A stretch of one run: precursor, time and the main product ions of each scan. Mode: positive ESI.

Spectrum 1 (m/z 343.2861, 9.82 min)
strong (>30%): 184.069 264.268
medium (5-30%): 125.002 133.931 140.081 146.977 173.059 183.062 185.079 196.978 197.078 236.237 244.913 251.242 255.117 255.980 280.823 284.266 301.105 305.213 314.290 335.096

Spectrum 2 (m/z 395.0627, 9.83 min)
strong (>30%): 184.075 395.067
medium (5-30%): 125.000 155.960 158.100 177.091 196.055 242.976 251.135 264.258 264.278 267.117 270.007 270.035 276.817 335.187 337.205 356.827 358.073 385.245 385.747 393.261

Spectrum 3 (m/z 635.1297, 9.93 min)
strong (>30%): 635.127
medium (5-30%): 132.070 155.080 231.931 255.054 291.872 299.059 300.062 312.964 343.969 369.275 371.240 400.928 434.864 515.968 532.970 542.059 565.102 622.042 633.169 633.197 633.460

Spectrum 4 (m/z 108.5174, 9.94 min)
strong (>30%): 96.008 98.012 99.006 106.013
medium (5-30%): 97.118

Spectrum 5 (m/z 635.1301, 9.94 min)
strong (>30%): 635.129
medium (5-30%): 224.062 283.054 285.024 287.012 299.076 300.069 633.105
weak (<5%): 96.922 123.076 225.043 237.086 281.048 295.147 301.065 306.240 350.272 356.065 367.245 416.855 632.227 633.165

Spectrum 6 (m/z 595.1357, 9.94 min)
strong (>30%): 207.030 225.042 281.057 285.017 297.084 299.063 300.065 355.069
medium (5-30%): 132.975 184.072 209.007 209.024 223.064 267.994 282.052 283.050 298.086 356.065 357.065 474.715 500.160 592.439

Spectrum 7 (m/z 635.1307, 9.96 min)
strong (>30%): 635.136
medium (5-30%): 101.061 124.079 135.063 175.040 191.030 207.027 212.054 225.042 226.053 227.042 262.075 283.028 285.012 298.043 299.081 301.058 307.258 355.070 357.061 358.139 393.284

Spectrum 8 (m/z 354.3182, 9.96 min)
strong (>30%): 184.075 264.262
medium (5-30%): 96.015 97.082 117.073 125.000 127.095 131.089 163.117 181.192 189.168 262.249 284.288 307.275 313.302 314.327 331.234 331.307 332.298 338.342 349.315 354.315

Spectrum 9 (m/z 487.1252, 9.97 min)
strong (>30%): 485.113
medium (5-30%): 80.949 98.027 98.081 156.022 171.010 171.027 181.016 230.104 233.858 243.036 287.233 313.248 324.059 343.299 353.047 359.029 387.190 387.902 418.703 425.221 426.221

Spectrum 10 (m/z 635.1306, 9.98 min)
strong (>30%): 635.135
medium (5-30%): 109.102 135.065 209.032 225.040 225.063 267.115 282.052 298.086 299.063 301.055 321.200 326.940 357.065 374.994 379.029 394.694 540.798 572.724 576.620 591.939 633.175

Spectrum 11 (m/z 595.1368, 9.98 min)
strong (>30%): 297.079 299.067 478.348
medium (5-30%): 125.003 130.079 158.022 193.999 223.060 223.964 225.047 283.021 283.044 286.996 300.080 355.081 356.067 386.216 393.103 415.261 426.773 429.304 539.677

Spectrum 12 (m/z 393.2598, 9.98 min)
strong (>30%): 118.922 184.076
medium (5-30%): 125.034 139.075 154.004 154.945 177.023 181.103 200.003 235.003 303.176 313.808 314.759 352.941 362.025 365.176 371.269 375.043 380.280 380.773 381.293 384.256

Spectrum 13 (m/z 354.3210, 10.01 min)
strong (>30%): 184.073 264.268
medium (5-30%): 95.087 99.062 112.064 113.075 125.000 131.091 137.112 161.105 183.049 210.213 236.238 265.274 267.003 273.085 313.291 331.109 331.304 332.300 349.277 350.322

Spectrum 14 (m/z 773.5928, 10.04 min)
strong (>30%): 184.073
medium (5-30%): 185.076 769.591 770.589 773.588
weak (<5%): 146.981 367.211

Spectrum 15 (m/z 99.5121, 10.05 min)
strong (>30%): 78.999 88.004 97.009
medium (5-30%): 82.029 83.995 89.001 93.001 98.009

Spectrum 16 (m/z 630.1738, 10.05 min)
strong (>30%): 223.062 225.043 297.078 299.061 300.066 355.070
medium (5-30%): 176.987 184.073 207.034 224.061 265.015 266.999 281.050 282.059 283.027 285.007 286.010 356.074 357.065 372.095 373.076 429.084

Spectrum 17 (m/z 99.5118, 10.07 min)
strong (>30%): 88.003 97.007 98.008
medium (5-30%): 77.871 78.998 83.996 84.065 89.002 93.000

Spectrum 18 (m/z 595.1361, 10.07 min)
strong (>30%): 225.046 226.038 281.050 285.012 297.085 299.056 300.067 355.069
medium (5-30%): 143.902 184.076 209.010 267.002 268.010 298.072 301.060 329.147 335.154 356.068 357.057 373.085 425.763 434.671

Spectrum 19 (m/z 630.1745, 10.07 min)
strong (>30%): 223.064 225.044 281.052 297.083 299.064 300.065 355.069 371.101
medium (5-30%): 207.034 224.064 266.995 283.034 285.003 298.083 301.054 356.068 357.071 359.027 372.102 373.074 429.089 460.962

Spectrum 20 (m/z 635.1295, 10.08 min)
strong (>30%): 635.132
medium (5-30%): 300.062
weak (<5%): 223.067 224.064 267.012 297.082 299.078 301.053 344.985 355.067 356.069 357.069 372.103 373.100 374.079 419.007 431.079 478.979 494.997 502.782 633.167 633.416

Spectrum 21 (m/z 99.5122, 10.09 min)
strong (>30%): 88.004 97.009
medium (5-30%): 78.998 83.048 83.998 84.945 89.003 98.010

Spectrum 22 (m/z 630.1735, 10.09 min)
strong (>30%): 207.033 223.067 225.042 281.051 285.010 299.065 355.066 356.067
medium (5-30%): 226.050 243.057 265.016 267.000 283.040 297.084 298.090 300.055 301.060 357.067 371.095 372.104 373.086 589.342

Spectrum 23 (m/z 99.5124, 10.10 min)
strong (>30%): 88.005 97.009
medium (5-30%): 98.007
weak (<5%): 78.996 83.997 89.000 97.125 97.974

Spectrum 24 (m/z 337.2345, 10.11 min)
strong (>30%): 337.237
medium (5-30%): 180.871 184.074 186.072 207.143 213.111 220.880 221.135 224.123 225.048 335.218
weak (<5%): 160.955 174.897 201.023 221.082 273.851 290.895 294.971 303.225 335.000 335.146 335.180

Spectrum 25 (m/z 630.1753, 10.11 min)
strong (>30%): 223.064 224.070 225.041 225.063 226.047 265.011 266.994 281.048 285.008 297.080 299.060 356.071 357.071 371.100 373.087 423.259
medium (5-30%): 105.065 147.082 214.842 269.005 355.091 403.192

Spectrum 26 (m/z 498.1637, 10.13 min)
strong (>30%): 197.018 283.048 482.915 498.170
medium (5-30%): 161.924 164.106 180.076 188.122 267.018 291.210 299.776 333.999 339.135 413.258 439.072 441.188 458.207 467.793 478.285 478.753 479.235 496.378

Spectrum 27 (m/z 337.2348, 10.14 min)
strong (>30%): 337.235
medium (5-30%): 125.017 141.018 151.028 165.088 181.074 183.038 191.178 193.074 202.070 203.867 210.954 211.076 220.979 225.883 261.221 264.265 272.850 312.895
weak (<5%): 100.936

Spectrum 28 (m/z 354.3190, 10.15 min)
strong (>30%): 184.073 264.272
medium (5-30%): 97.102 99.059 108.961 114.064 121.100 123.046 124.979 125.003 135.082 152.114 173.131 181.203 185.081 236.238 271.166 295.927 323.765 331.199 331.309 354.322

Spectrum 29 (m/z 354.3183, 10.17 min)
strong (>30%): 184.073 264.267 331.300
medium (5-30%): 91.057 95.015 109.099 125.001 127.093 131.083 143.108 189.010 198.196 223.095 226.004 231.148 248.054 256.265 265.271 277.925 313.796 333.037 335.253

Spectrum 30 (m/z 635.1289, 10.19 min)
strong (>30%): 635.132
medium (5-30%): 223.062 225.043 266.998 357.069
weak (<5%): 116.986 155.105 179.067 208.033 227.036 268.000 268.970 281.052 299.077 301.063 355.075 356.058 373.672 427.186 431.101 589.853 633.413

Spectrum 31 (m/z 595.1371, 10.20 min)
strong (>30%): 207.031 223.062 225.041 266.995 281.053 297.086 299.063 301.062 355.069
medium (5-30%): 147.030 149.041 184.073 233.903 267.995 268.988 282.052 285.009 300.060 342.084 349.044 357.067 593.102

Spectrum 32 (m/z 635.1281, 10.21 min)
strong (>30%): 635.131
weak (<5%): 184.078 208.035 211.132 223.076 224.064 225.027 251.973 268.995 281.053 282.051 286.012 297.083 298.090 299.070 300.053 301.057 305.247 355.037 355.070 357.066 433.103

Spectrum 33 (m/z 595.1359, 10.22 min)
strong (>30%): 225.041 281.050 283.030 297.080 299.060 300.061 355.073
medium (5-30%): 207.031 211.014 223.063 226.045 227.035 282.052 284.027 285.006 298.080 301.057 356.077 357.073 372.110 426.828 592.136

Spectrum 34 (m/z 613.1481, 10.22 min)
strong (>30%): 223.063 225.044 281.050 285.009 297.084 299.063 355.069 356.070
medium (5-30%): 207.031 227.026 267.000 267.999 283.044 298.083 300.065 301.059 357.064 361.012 373.076 375.081 429.083 610.373

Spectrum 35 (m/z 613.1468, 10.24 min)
strong (>30%): 223.065 225.044 266.998 281.050 285.007 297.082 299.064 355.070 356.066
medium (5-30%): 207.033 209.016 250.964 269.985 283.026 286.011 298.084 301.062 357.065 359.029 371.099 373.080 610.368

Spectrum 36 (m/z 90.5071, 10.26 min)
strong (>30%): 78.004 88.003
medium (5-30%): 76.016 79.574

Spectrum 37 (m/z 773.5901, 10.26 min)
strong (>30%): 184.073
medium (5-30%): 125.001 185.075 769.590 773.595
weak (<5%): 86.095 502.341 770.608

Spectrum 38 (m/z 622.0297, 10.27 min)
strong (>30%): 622.028
medium (5-30%): 104.107 190.137 192.877 204.980 247.933 269.034 289.941 337.283 349.883 404.943 446.964 464.978 468.958 471.307 483.983 508.988 525.018 527.005 547.021 558.018 602.368

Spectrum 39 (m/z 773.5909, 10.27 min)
strong (>30%): 184.073
medium (5-30%): 124.999 770.602 773.584
weak (<5%): 86.095 104.107 115.926 185.076 769.537 769.602

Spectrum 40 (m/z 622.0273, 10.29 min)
strong (>30%): 622.030
medium (5-30%): 373.968 446.960 464.975 527.008 540.007 543.071
weak (<5%): 153.024 184.971 229.921 271.105 291.165 332.955 395.178 400.788 422.984 458.482 467.965 468.973 484.986 528.004 559.258

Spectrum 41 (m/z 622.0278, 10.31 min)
strong (>30%): 622.029
medium (5-30%): 153.091 177.021 191.067 219.171 226.910 246.919 268.978 289.938 321.209 331.949 351.964 369.183 464.962 466.944 486.983 509.986 526.012 526.988 540.001 619.415 620.416

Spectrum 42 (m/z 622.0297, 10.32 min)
strong (>30%): 622.029
medium (5-30%): 125.026 232.922 245.932 269.001 299.056 310.991 331.946 371.777 415.982 418.032 447.963 464.981 465.976 466.983 473.045 511.969 526.988 528.007 528.994 553.152 619.376

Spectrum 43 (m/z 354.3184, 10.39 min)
strong (>30%): 184.073 264.262 331.301
medium (5-30%): 83.053 87.065 97.095 99.060 107.051 112.858 117.073 124.997 184.034 185.081 200.128 201.879 230.140 313.293 332.304 336.301 343.282 349.305 354.320

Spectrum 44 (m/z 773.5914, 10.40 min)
strong (>30%): 184.073
medium (5-30%): 86.097 125.000 185.076 769.596 770.599 773.591
weak (<5%): 111.080 184.038 186.078 771.484 771.599

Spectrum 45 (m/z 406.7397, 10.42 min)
strong (>30%): 184.073
medium (5-30%): 86.095 125.007 135.927 170.033 181.982 182.983 206.985 225.054 241.048 264.269 266.145 303.950 334.171 337.161 339.162 340.259 341.173 357.012 359.080 384.275 405.192

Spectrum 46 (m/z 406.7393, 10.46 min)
strong (>30%): 184.071 262.254
medium (5-30%): 124.999 163.033 174.988 183.996 186.079 187.028 190.999 217.039 227.056 249.132 253.102 259.977 279.039 335.142 340.163 341.175 345.233 351.181 398.339 398.854

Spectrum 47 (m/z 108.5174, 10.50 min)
strong (>30%): 84.000 88.004 97.010 98.014
medium (5-30%): 89.950 96.009 101.966

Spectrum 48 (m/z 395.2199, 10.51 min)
strong (>30%): 184.074 367.195 369.194 372.202
medium (5-30%): 153.018 156.053 162.950 165.026 167.037 175.001 176.994 184.987 200.028 223.206 231.069 275.131 296.053 332.194 333.824 372.227 381.279 384.759

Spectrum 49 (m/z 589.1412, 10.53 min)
strong (>30%): 589.138
medium (5-30%): 80.945 115.971 126.091 129.006 135.064 150.969 170.934 176.967 184.069 195.033 197.073 223.064 226.040 315.008 319.192 339.170 359.040 424.781 425.760 478.361 542.438

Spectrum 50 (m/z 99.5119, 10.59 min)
strong (>30%): 88.004 97.009
medium (5-30%): 78.999 83.998 89.002 98.005
weak (<5%): 84.995 88.024 92.947 93.001

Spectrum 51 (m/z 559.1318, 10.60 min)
strong (>30%): 559.132
medium (5-30%): 223.062 225.046 226.045 283.051 371.103 372.109 373.103 374.111
weak (<5%): 113.061 184.081 207.030 224.067 285.011 287.005 298.080 301.061 302.123 356.064 357.068 401.985 420.997

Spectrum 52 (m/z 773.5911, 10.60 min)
strong (>30%): 184.073
medium (5-30%): 124.999 185.076 769.601 770.601 773.584
weak (<5%): 86.096 146.981

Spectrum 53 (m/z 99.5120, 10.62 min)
strong (>30%): 88.004 97.009 98.007
medium (5-30%): 79.000 79.997 92.951
weak (<5%): 89.002 93.003

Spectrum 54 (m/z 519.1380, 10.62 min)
strong (>30%): 299.062
medium (5-30%): 147.069 149.045 167.056 223.063 225.042 239.096 265.023 266.997 281.052 282.048 283.030 300.063 301.057 326.968 344.971 359.028 360.032 415.034 416.044 503.109 504.108

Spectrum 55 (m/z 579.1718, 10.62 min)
strong (>30%): 299.062 503.107
medium (5-30%): 147.066 149.045 167.054 239.096 265.019 266.997 281.051 282.049 283.030 284.031 300.062 301.060 326.966 344.976 345.973 359.027 415.039 416.038 504.110 505.109

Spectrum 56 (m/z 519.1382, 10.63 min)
strong (>30%): 281.049 299.063
medium (5-30%): 147.067 149.044 167.054 223.064 225.044 239.096 248.989 282.049 283.029 283.049 300.065 301.062 326.964 344.977 359.028 360.031 415.036 416.038 503.102 504.111

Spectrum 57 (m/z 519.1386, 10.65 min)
strong (>30%): 299.062
medium (5-30%): 147.066 149.044 167.056 223.064 225.043 239.095 265.020 267.002 281.053 282.051 283.029 300.060 301.061 326.968 344.974 345.975 359.032 415.036 416.034 503.108 504.108

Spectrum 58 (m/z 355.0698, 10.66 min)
strong (>30%): 285.010 355.070
medium (5-30%): 91.057 184.072 250.970 266.998 268.984 278.972 286.010 303.020 313.296
weak (<5%): 99.061 160.119 178.959 185.073 214.988 252.972 268.005 269.978 279.884 287.007 331.313

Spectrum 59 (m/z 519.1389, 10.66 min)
strong (>30%): 299.062
medium (5-30%): 147.065 149.044 167.055 168.056 223.064 225.045 239.095 281.052 283.032 300.063 301.060 326.970 344.977 359.028 415.037 416.038 417.037 503.107 504.109
weak (<5%): 240.098 266.998

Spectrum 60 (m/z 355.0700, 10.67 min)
strong (>30%): 285.011 355.071
medium (5-30%): 91.060 99.062 184.073 250.972 264.277 267.000 268.983 269.982 278.976 286.010 331.297
weak (<5%): 76.028 178.966 207.992 233.210 240.941 267.999 332.306 344.291 353.285

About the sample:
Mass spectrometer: maXis 4G
Study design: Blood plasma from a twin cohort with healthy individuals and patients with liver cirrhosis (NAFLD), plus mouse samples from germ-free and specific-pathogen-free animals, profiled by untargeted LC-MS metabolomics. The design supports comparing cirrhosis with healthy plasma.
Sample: run type: blank
Project: Nobel twin study blood plasma
Keywords: blood, serum, twins, NAFLD, Cirrhosis
